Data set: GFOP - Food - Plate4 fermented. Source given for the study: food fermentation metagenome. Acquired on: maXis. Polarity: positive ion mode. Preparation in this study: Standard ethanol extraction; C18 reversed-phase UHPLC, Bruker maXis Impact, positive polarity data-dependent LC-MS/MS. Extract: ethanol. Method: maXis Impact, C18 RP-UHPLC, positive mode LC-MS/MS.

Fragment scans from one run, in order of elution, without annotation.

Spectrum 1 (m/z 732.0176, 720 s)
peak 729.573 100
peak 728.561 23
peak 641.516 4
peak 564.478 7
peak 563.471 16
peak 321.245 5
peak 319.227 5
peak 310.286 14
peak 309.281 68

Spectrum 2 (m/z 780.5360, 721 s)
peak 780.537 100
peak 779.023 46
peak 778.523 40
peak 310.291 2
peak 309.283 15

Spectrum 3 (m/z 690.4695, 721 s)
peak 690.469 100
peak 688.144 5
peak 687.808 8
peak 687.479 23
peak 687.143 17
peak 686.806 12
peak 321.242 4
peak 309.280 12

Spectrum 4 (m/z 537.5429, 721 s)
peak 537.542 6
peak 300.312 7
peak 299.311 25
peak 283.283 27
peak 282.283 100
peak 281.299 18

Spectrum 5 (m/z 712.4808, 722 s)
peak 712.481 100
peak 710.506 1
peak 311.292 1
peak 310.285 3
peak 309.283 13

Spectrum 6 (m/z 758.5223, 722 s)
peak 758.523 100
peak 757.010 30
peak 756.592 3
peak 756.508 33
peak 755.588 5
peak 589.480 2
peak 310.284 4
peak 309.282 18

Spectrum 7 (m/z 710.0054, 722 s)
peak 707.989 5
peak 707.491 9
peak 706.572 7
peak 311.290 5
peak 310.289 19
peak 309.283 100

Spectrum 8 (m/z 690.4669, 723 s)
peak 690.468 100
peak 688.467 1
peak 687.818 3
peak 687.478 5
peak 687.144 8
peak 686.811 2
peak 601.489 1
peak 321.246 1
peak 310.285 2
peak 309.282 10
peak 309.240 1

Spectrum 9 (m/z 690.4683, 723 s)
peak 690.467 100
peak 688.145 1
peak 687.810 2
peak 687.476 5
peak 687.143 5
peak 686.807 2
peak 449.321 1
peak 310.284 3
peak 309.283 11
peak 265.255 1
peak 121.103 1

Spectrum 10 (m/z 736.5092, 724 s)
peak 736.511 100
peak 734.992 15
peak 734.495 19
peak 599.505 1
peak 310.284 3
peak 309.283 16
peak 109.105 1

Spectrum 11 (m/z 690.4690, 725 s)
peak 690.468 100
peak 688.148 2
peak 687.815 5
peak 687.476 10
peak 687.143 13
peak 686.814 4
peak 310.282 2
peak 309.283 9

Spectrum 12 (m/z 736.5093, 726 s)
peak 736.511 100
peak 734.996 19
peak 734.491 20
peak 668.452 2
peak 615.503 3
peak 599.519 2
peak 310.286 2
peak 309.281 16

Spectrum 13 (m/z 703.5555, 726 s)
peak 703.555 100
peak 701.992 3
peak 701.538 16
peak 668.454 3
peak 615.513 1
peak 613.491 1
peak 588.472 2
peak 587.470 7
peak 565.488 1
peak 559.438 1
peak 531.416 1
peak 503.374 1
peak 476.345 2
peak 475.343 6
peak 475.291 1
peak 447.308 3
peak 411.354 1
peak 384.330 1
peak 383.322 4
peak 322.245 3
peak 321.243 12
peak 319.222 2
peak 309.279 2
peak 293.211 5

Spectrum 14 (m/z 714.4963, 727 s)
peak 714.497 100
peak 712.985 8
peak 712.587 1
peak 712.480 12
peak 650.514 2
peak 649.509 9
peak 573.495 1
peak 523.483 1
peak 310.286 4
peak 309.281 16
peak 265.255 1

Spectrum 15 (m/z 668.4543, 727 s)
peak 668.453 100
peak 310.292 2
peak 309.283 4

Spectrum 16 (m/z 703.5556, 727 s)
peak 703.556 100
peak 701.541 12
peak 700.529 2
peak 615.506 2
peak 598.501 1
peak 589.484 2
peak 588.479 3
peak 587.478 6
peak 573.133 1
peak 559.427 1
peak 531.417 1
peak 477.358 1
peak 476.355 1
peak 475.353 4
peak 448.320 2
peak 447.315 6
peak 423.276 1
peak 411.355 4
peak 405.299 1
peak 383.325 3
peak 323.258 1
peak 322.248 2
peak 321.243 7
peak 309.283 3
peak 294.216 3
peak 293.215 8
peak 291.193 1

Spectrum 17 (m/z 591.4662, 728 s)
peak 591.467 100
peak 589.482 4
peak 589.425 5
peak 588.543 5
peak 503.422 5
peak 503.387 4
peak 482.432 5
peak 481.432 19
peak 397.338 5
peak 383.324 3
peak 369.306 3
peak 355.295 4
peak 349.239 4
peak 327.257 12
peak 314.244 3
peak 313.244 4

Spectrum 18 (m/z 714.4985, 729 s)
peak 714.497 100
peak 712.983 12
peak 712.479 12
peak 711.582 2
peak 711.436 3
peak 649.505 3
peak 643.512 4
peak 445.298 2
peak 321.244 2
peak 319.226 2
peak 310.290 3
peak 309.282 9

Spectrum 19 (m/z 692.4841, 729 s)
peak 692.483 100
peak 690.970 9
peak 690.544 1
peak 690.470 7
peak 689.542 1
peak 667.796 1
peak 310.285 3
peak 309.283 11
peak 265.251 1

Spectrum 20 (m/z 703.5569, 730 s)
peak 703.556 100
peak 701.535 2
peak 700.471 1
peak 690.468 1
peak 690.138 1
peak 641.519 1
peak 616.513 2
peak 615.503 5
peak 593.527 1
peak 589.488 1
peak 588.475 1
peak 587.472 3
peak 475.345 1
peak 449.326 1
peak 448.316 2
peak 447.311 7
peak 433.334 1
peak 426.339 1
peak 425.332 1
peak 411.352 2
peak 409.338 1
peak 405.313 1
peak 384.327 1
peak 383.322 3
peak 365.106 1
peak 322.246 2
peak 321.244 11
peak 294.210 1
peak 293.212 6
peak 95.088 1

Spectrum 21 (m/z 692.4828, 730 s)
peak 692.484 100
peak 690.971 7
peak 690.468 8
peak 689.540 3
peak 310.286 3
peak 309.282 14

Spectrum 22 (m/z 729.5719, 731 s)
peak 729.573 100
peak 727.561 6
peak 705.483 1
peak 692.984 1
peak 692.484 1
peak 686.440 1
peak 685.448 2
peak 642.523 1
peak 641.522 4
peak 614.490 1
peak 613.490 3
peak 592.466 2
peak 591.467 3
peak 459.348 1
peak 448.311 1
peak 447.318 6
peak 437.361 2
peak 431.315 1
peak 425.338 1
peak 410.338 1
peak 409.338 1
peak 322.246 2
peak 321.243 7
peak 319.227 1
peak 294.214 1
peak 293.212 9
peak 271.233 1

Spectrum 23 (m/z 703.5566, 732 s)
peak 703.556 100
peak 701.543 3
peak 701.483 1
peak 670.968 1
peak 670.477 1
peak 617.518 1
peak 616.508 2
peak 615.504 6
peak 593.518 1
peak 589.482 1
peak 588.472 1
peak 587.471 2
peak 475.348 1
peak 449.320 1
peak 448.320 2
peak 447.313 8
peak 425.327 1
peak 419.284 1
peak 412.355 1
peak 411.349 1
peak 405.296 1
peak 384.324 1
peak 383.323 4
peak 323.260 1
peak 322.246 2
peak 321.244 13
peak 299.265 1
peak 295.222 1
peak 294.219 1
peak 293.212 4

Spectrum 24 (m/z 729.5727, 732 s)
peak 729.572 100
peak 727.556 7
peak 727.482 1
peak 692.503 1
peak 686.441 1
peak 685.446 1
peak 642.523 2
peak 641.517 4
peak 613.484 2
peak 591.485 1
peak 449.332 1
peak 448.316 2
peak 447.312 8
peak 438.375 1
peak 437.370 1
peak 431.316 1
peak 425.334 1
peak 411.335 1
peak 410.339 1
peak 409.336 3
peak 365.103 1
peak 322.244 1
peak 321.242 8
peak 319.233 1
peak 294.215 1
peak 293.213 5
peak 247.239 1
peak 121.103 1

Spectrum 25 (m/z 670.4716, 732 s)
peak 670.470 100
peak 668.955 3
peak 668.801 1
peak 668.453 5
peak 668.128 1
peak 667.798 2
peak 667.554 1
peak 667.452 2
peak 310.282 2
peak 309.280 11
peak 265.251 1

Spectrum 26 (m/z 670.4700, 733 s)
peak 670.470 100
peak 668.958 4
peak 668.817 1
peak 668.558 2
peak 668.453 5
peak 667.787 1
peak 667.542 1
peak 667.455 1
peak 667.414 1
peak 603.501 2
peak 365.111 1
peak 310.287 2
peak 309.282 10
peak 309.247 1
peak 109.101 1

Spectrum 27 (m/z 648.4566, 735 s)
peak 648.458 100
peak 645.515 1
peak 579.497 2
peak 578.488 7
peak 577.485 16
peak 365.108 1
peak 309.282 6
peak 90.979 1

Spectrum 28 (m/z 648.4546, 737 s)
peak 648.456 100
peak 646.439 3
peak 578.487 8
peak 577.482 26
peak 310.288 3
peak 309.280 5
peak 90.978 3

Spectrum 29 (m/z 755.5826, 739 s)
peak 755.587 100
peak 753.571 5
peak 640.505 4
peak 639.498 3
peak 473.327 7
peak 451.345 4
peak 319.224 11

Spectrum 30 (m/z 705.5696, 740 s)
peak 705.569 100
peak 703.555 98
peak 617.516 6
peak 615.503 7
peak 449.325 5
peak 447.312 6
peak 411.350 6
peak 383.319 8
peak 323.257 4
peak 322.245 4
peak 321.243 14
peak 293.212 5

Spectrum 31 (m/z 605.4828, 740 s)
peak 605.479 100
peak 603.474 2
peak 467.419 2
peak 462.365 3
peak 461.363 3
peak 440.386 8
peak 439.382 14
peak 434.340 2
peak 433.333 6
peak 412.352 3
peak 411.352 13
peak 405.305 4
peak 384.317 2
peak 383.321 9
peak 377.268 6
peak 355.291 7
peak 327.254 3
peak 183.178 3
peak 155.145 3
peak 137.136 3
peak 127.113 6
peak 95.087 2

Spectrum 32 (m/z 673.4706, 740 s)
peak 607.489 8
peak 606.485 31
peak 605.481 100
peak 603.506 7
peak 439.373 5
peak 411.356 5
peak 383.319 5

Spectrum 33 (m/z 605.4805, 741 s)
peak 605.481 100
peak 490.405 1
peak 489.391 2
peak 468.423 2
peak 467.410 8
peak 461.368 5
peak 440.383 2
peak 439.384 12
peak 433.335 5
peak 412.355 2
peak 411.350 12
peak 405.299 3
peak 383.316 4
peak 377.270 6
peak 356.298 2
peak 355.288 9
peak 350.240 2
peak 349.239 7
peak 328.262 2
peak 327.258 12
peak 211.210 2
peak 155.145 5
peak 127.115 4
peak 109.107 2
peak 99.083 3
peak 95.086 1
peak 83.088 1

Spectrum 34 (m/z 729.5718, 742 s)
peak 729.571 100
peak 727.562 3
peak 727.484 2
peak 685.444 2
peak 643.532 3
peak 642.515 2
peak 641.523 5
peak 615.493 1
peak 614.483 1
peak 613.482 5
peak 475.350 1
peak 473.330 2
peak 449.329 4
peak 448.320 1
peak 447.306 3
peak 445.296 2
peak 437.362 1
peak 431.314 2
peak 412.353 1
peak 411.350 3
peak 410.335 2
peak 409.335 6
peak 339.304 1
peak 322.241 1
peak 321.242 8
peak 319.226 8
peak 265.244 1
peak 149.136 1

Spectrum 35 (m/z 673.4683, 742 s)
peak 607.488 11
peak 606.481 43
peak 605.481 100
peak 603.505 7
peak 517.413 4
peak 495.443 5
peak 489.391 7
peak 467.415 8
peak 383.330 4
peak 355.287 6
peak 349.235 5
peak 327.255 7

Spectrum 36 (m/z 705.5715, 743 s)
peak 705.570 100
peak 703.554 70
peak 618.530 4
peak 617.513 6
peak 616.499 4
peak 615.505 7
peak 449.329 7
peak 447.310 5
peak 411.350 3
peak 409.333 3
peak 384.325 3
peak 383.319 5
peak 323.255 6
peak 321.241 12
peak 293.208 4

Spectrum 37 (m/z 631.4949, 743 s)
peak 631.495 100
peak 493.430 7
peak 467.415 5
peak 466.404 6
peak 465.396 5
peak 459.343 5
peak 437.361 4
peak 383.317 4
peak 327.255 10

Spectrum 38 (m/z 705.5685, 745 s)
peak 705.569 100
peak 703.556 37
peak 702.153 3
peak 618.533 3
peak 617.514 6
peak 595.527 3
peak 449.326 6
peak 447.304 2
peak 411.344 2
peak 409.334 4
peak 405.302 3
peak 383.320 5
peak 323.257 5
peak 293.214 3

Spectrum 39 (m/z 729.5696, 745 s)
peak 729.572 100
peak 727.971 2
peak 727.567 2
peak 727.475 6
peak 726.482 2
peak 725.820 3
peak 643.531 4
peak 641.521 4
peak 622.557 2
peak 621.550 2
peak 619.546 2
peak 615.499 3
peak 613.473 2
peak 475.339 3
peak 473.324 5
peak 449.327 3
peak 447.307 2
peak 437.367 2
peak 433.333 2
peak 431.317 5
peak 411.349 5
peak 410.345 3
peak 409.337 9
peak 323.264 3
peak 322.247 3
peak 321.240 5
peak 319.229 9

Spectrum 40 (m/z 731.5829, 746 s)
peak 731.585 100
peak 729.570 62
peak 643.538 4
peak 641.521 4
peak 449.333 3
peak 411.348 4
peak 409.332 6
peak 321.242 5
peak 320.227 3
peak 319.226 5
